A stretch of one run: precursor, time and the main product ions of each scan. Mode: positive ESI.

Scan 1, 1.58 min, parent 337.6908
m/z:
206.1172 107.0501 207.1193 100.0770 149.0583 171.1501
Abund:
100 28 21 6 5 4

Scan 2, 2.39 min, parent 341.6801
m/z:
110.0715 324.1308 306.1165 86.0965 221.1034 249.1000 253.0926 252.1072 267.1072 288.1099 207.0862 111.0747 136.0760 159.0763 166.0845 166.0612
Abund:
100 18 13 13 10 7 7 7 6 6 6 5 5 5 5 4

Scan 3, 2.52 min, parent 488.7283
m/z:
120.0809 255.1450 343.2089 177.1020 458.2348 175.1189 276.1332 288.0823 272.1722 121.0838 191.1177 205.0971 344.2143 359.1199 129.0663 256.1464 140.0801
Abund:
100 30 25 17 12 12 10 9 9 8 7 6 6 5 5 4 4

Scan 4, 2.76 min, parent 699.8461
m/z:
229.1546 699.8464 129.1027 230.1571 640.2675 253.0920 357.2551 70.0670 300.1201 612.2786 161.0898 318.1302
Abund:
100 41 23 14 7 6 6 6 4 4 4 4

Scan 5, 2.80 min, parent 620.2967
m/z:
540.0051 120.0804 477.9882 558.0164 393.9702 475.9933 455.9883 415.9724 413.9779 541.0065 235.1078 331.9530 263.1018 351.9595 260.1964 457.9844 121.0853 217.0976 353.9543 147.1124 291.9379 289.9437 378.1289
Abund:
100 51 36 33 22 19 17 13 13 11 11 9 9 8 7 6 5 5 5 5 5 5 4

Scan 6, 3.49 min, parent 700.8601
m/z:
229.1545 249.1597 183.1490 136.0754 230.1576 277.1546 316.1870 211.1437 282.1801 396.2249 374.2078 157.0975 185.0920
Abund:
100 16 16 14 13 12 11 11 7 7 6 6 5

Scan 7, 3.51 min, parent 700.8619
m/z:
229.1548 136.0754 249.1592 183.1489 230.1572 277.1563 316.1848 211.1441 282.1814 396.2233 374.2081 341.1697 185.0920 157.0966
Abund:
100 16 16 14 10 9 9 7 6 6 5 4 4 4

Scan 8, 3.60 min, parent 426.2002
m/z:
180.1017 124.0759 136.0753 303.1721 181.1058 110.0729 225.0964 159.0924 86.0976
Abund:
100 15 12 12 9 9 7 5 5

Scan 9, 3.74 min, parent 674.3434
m/z:
215.1390 143.1170 171.1143 216.1421 120.0804 136.0744 187.1445 202.0818 86.0986 284.1964 504.2801 314.2090
Abund:
100 11 10 9 9 8 7 7 6 5 4 4

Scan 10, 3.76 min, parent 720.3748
m/z:
249.1592 136.0758 277.1543 531.7767 582.3008 250.1618 341.1453 378.2019 278.1574 582.8009 532.2780 310.1749 640.2888 215.1406 583.3029 423.2603 609.3254 213.0872 86.0974 720.3762 244.0950 129.1019 532.7795 137.0796 379.2054 147.1111 300.1562 442.1956 610.3297 245.0752 187.1424 454.2352 711.8680 525.2674 334.1781 171.1146
Abund:
100 84 59 29 24 20 20 17 14 14 13 11 11 10 9 9 8 8 8 7 7 7 7 6 6 6 6 5 5 5 5 5 5 5 5 5

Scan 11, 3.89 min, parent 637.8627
m/z:
227.1738 199.1792 326.2421 86.0975 136.0752 228.1775 344.1801 284.1369 199.1420 171.1490 200.1822 327.2449 175.1170 213.1571 344.6833 256.1415 425.3100 387.1942 263.1371 185.1642 590.3030 159.0894 235.1423 312.2253 404.2204 425.7118 72.0820 120.0807 286.1469 426.2140 385.1816 303.1763 397.3149
Abund:
100 71 39 19 17 16 16 15 13 13 11 10 10 10 9 7 7 7 7 7 7 6 6 6 6 5 5 5 5 5 4 4 4

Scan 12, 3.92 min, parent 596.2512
m/z:
462.2630 337.2493 463.2660 319.2392 126.0206 338.2530 208.0619 227.1405 464.2627 480.2722 199.1459 213.1607 209.1303 227.1767 241.1933
Abund:
100 49 30 15 14 12 11 11 8 7 5 5 5 5 5

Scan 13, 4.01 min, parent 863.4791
m/z:
187.1075 559.2859 383.2288 615.8256 792.4042 509.7490 188.1093 559.7854 616.3318 793.4079 169.1330 197.1283 672.8704 510.2528 227.1013 672.3708 211.1427 496.3161 86.0965 251.1493 560.2915 310.2146 223.1588 384.2312
Abund:
100 19 16 13 11 10 10 9 8 8 7 6 6 6 6 6 6 6 5 4 4 4 4 4

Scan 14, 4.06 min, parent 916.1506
m/z:
891.0126 891.5127 892.0166 173.1291 201.1244 744.4283 294.1797 120.0815 892.5137 744.9284 348.1905 916.1489 343.2351 435.2247 266.1873 745.4332 665.3972 375.1612 522.2521 836.3838 235.1084 211.1456 384.1528 575.2802 169.1327 244.0925 501.2338 722.3433 86.0966 402.1653 842.4887 304.1271 195.1115 842.9867 376.1841 593.2971
Abund:
100 95 50 35 34 34 30 26 26 23 21 19 15 14 13 13 11 10 10 10 10 10 9 9 9 9 9 9 8 8 8 8 7 7 7 7

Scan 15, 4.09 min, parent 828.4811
m/z:
428.2133 541.2975 357.1780 828.4832 654.3857 180.1024 542.3012 513.3005 303.1682 244.0943 470.2610 400.2179 429.2169 329.1826 355.2337 185.1284 496.2761 626.3876 242.1524 227.1745 410.2009 288.1915 655.3875 401.2780 514.3051 383.1888 471.2639 286.1393 315.1316 358.1816 339.1649 86.0963 403.0938 243.1328 298.2150 583.3412
Abund:
100 82 50 42 38 30 27 27 25 22 21 19 19 18 16 14 14 13 13 12 11 11 10 10 10 10 9 9 9 9 8 8 8 8 8 8

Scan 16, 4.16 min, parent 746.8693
m/z:
203.1025 204.1043 86.0973 722.3152 169.0975 316.1860 531.2555
Abund:
100 11 7 6 5 5 4

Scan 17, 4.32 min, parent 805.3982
m/z:
120.0809 215.1025 187.1077 362.1702 233.1636 717.3206 261.1588 363.1742 425.2127 554.2595 317.1479 475.2557 718.3234 175.1193 188.1102 121.0852 216.1044 698.8541 306.1438 262.1521 796.8950 288.1303 419.2284 698.3533 234.1652 532.2773 318.1776 401.2227 293.1127 633.3229 408.1917
Abund:
100 79 78 65 28 24 17 16 13 12 12 11 10 9 8 8 8 8 6 6 6 6 5 5 5 5 5 5 4 4 4

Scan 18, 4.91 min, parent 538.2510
m/z:
538.2521 520.2408 521.2430 481.2529 463.2411 502.2336
Abund:
100 12 6 5 5 5

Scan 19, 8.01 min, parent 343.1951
m/z:
343.1956 229.0743 151.9374
Abund:
100 6 6

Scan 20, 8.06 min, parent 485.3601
m/z:
485.3594 321.2761 337.2043 322.2763 187.0722
Abund:
100 11 4 2 2

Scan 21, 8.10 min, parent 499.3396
m/z:
499.3401 337.2090 140.0629
Abund:
100 4 3

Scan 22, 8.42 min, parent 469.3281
m/z:
469.3235 319.2590 172.0483 467.3164 173.0572 213.0902 320.2606 368.3517 190.0578 187.0385 321.2686
Abund:
100 48 20 15 10 9 8 6 6 6 4

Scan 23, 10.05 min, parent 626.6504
m/z:
623.0327 624.0355 541.0078 625.0392 542.0114 559.0157 478.9928 291.9371 479.9977
Abund:
100 73 15 9 7 6 6 4 4

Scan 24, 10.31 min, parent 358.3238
m/z:
219.1750 220.1801 203.1390 343.3029 273.2225 133.9742 205.1588 161.0953 217.1597
Abund:
100 21 12 10 9 8 7 6 5

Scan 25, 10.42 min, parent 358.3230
m/z:
219.1738 343.3003 220.1778 203.1414 163.1120 273.2227 161.0964 205.1571 217.1608 115.9656
Abund:
100 17 16 15 11 11 8 6 4 4

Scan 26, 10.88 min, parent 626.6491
m/z:
623.0319 624.0320 190.9005 541.0081 625.0314 559.0209 540.0042 415.9795 476.9943 542.0051 351.9600 456.9860 622.0334 560.0283 191.9042
Abund:
100 69 18 14 9 7 6 6 6 5 5 5 4 4 4

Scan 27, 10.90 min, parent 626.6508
m/z:
623.0309 624.0348 190.9008 541.0120 625.0334 560.0209 622.0267 559.0311 542.0109 478.9899 477.9969 477.0014 393.9695
Abund:
100 79 18 16 13 7 6 6 6 6 5 5 5

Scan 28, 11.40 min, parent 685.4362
m/z:
685.4363 190.9022
Abund:
100 3

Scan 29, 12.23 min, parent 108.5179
m/z:
97.0098 57.9381 101.9494 106.0159 88.0048 99.9491 102.9566 92.9475 74.9379 98.9548 87.0043 73.9293
Abund:
100 87 69 59 48 35 28 25 22 11 11 9

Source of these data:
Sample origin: Mus musculus
MS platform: impact
Sample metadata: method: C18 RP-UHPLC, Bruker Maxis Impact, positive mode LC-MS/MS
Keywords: GNPS, Metabolomics, mus musculus
